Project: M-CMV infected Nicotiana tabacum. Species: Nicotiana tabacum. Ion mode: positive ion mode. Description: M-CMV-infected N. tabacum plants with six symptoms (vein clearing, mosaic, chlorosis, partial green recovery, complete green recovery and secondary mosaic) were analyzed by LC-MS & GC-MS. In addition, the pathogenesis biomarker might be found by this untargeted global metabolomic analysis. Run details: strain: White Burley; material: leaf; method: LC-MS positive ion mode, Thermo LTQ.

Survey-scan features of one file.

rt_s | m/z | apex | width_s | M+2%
34 | 688.1 | 2.9e4 | 4 | -
34 | 527.1 | 2.9e4 | 3 | -
34 | 296.0 | 2.9e4 | 6 | -
34 | 581.2 | 2.8e4 | 5 | -
34 | 471.1 | 2.8e4 | 4 | -
34 | 556.1 | 2.7e4 | 3 | -
34 | 401.8 | 2.6e4 | 6 | -
34 | 919.7 | 2.6e4 | 3 | -
34 | 767.8 | 2.6e4 | 7 | -
34 | 900.1 | 2.6e4 | 3 | -
34 | 686.8 | 2.6e4 | 4 | -
34 | 498.4 | 2.6e4 | 4 | -
34 | 945.8 | 2.5e4 | 4 | -
34 | 835.0 | 2.5e4 | 5 | -
34 | 578.5 | 2.5e4 | 2 | -
34 | 417.1 | 2.5e4 | 4 | -
34 | 741.1 | 2.5e4 | 5 | -
34 | 389.1 | 2.5e4 | 4 | -
34 | 886.0 | 2.4e4 | 5 | -
34 | 672.5 | 2.4e4 | 3 | -
34 | 816.9 | 2.4e4 | 3 | -
34 | 468.0 | 2.4e4 | 7 | -
34 | 956.7 | 2.3e4 | 3 | -
34 | 487.2 | 2.2e4 | 6 | -
34 | 819.8 | 2.2e4 | 4 | -
34 | 394.7 | 2.1e4 | 6 | -
34 | 239.8 | 2.0e4 | 5 | -
34 | 831.6 | 1.9e4 | 5 | -
34 | 534.2 | 1.5e4 | 4 | -
34 | 975.8 | 1.5e4 | 3 | -
34 | 281.8 | 1.5e4 | 4 | -
34 | 289.1 | 1.4e4 | 8 | -
35 | 459.0 | 7.0e4 | 6 | -
35 | 545.9 | 5.8e4 | 4 | -
35 | 363.6 | 4.9e4 | 6 | -
35 | 538.6 | 4.1e4 | 3 | -
35 | 703.1 | 3.9e4 | 5 | -
35 | 400.7 | 3.8e4 | 2 | -
35 | 583.2 | 3.6e4 | 4 | -
35 | 590.0 | 3.6e4 | 4 | -
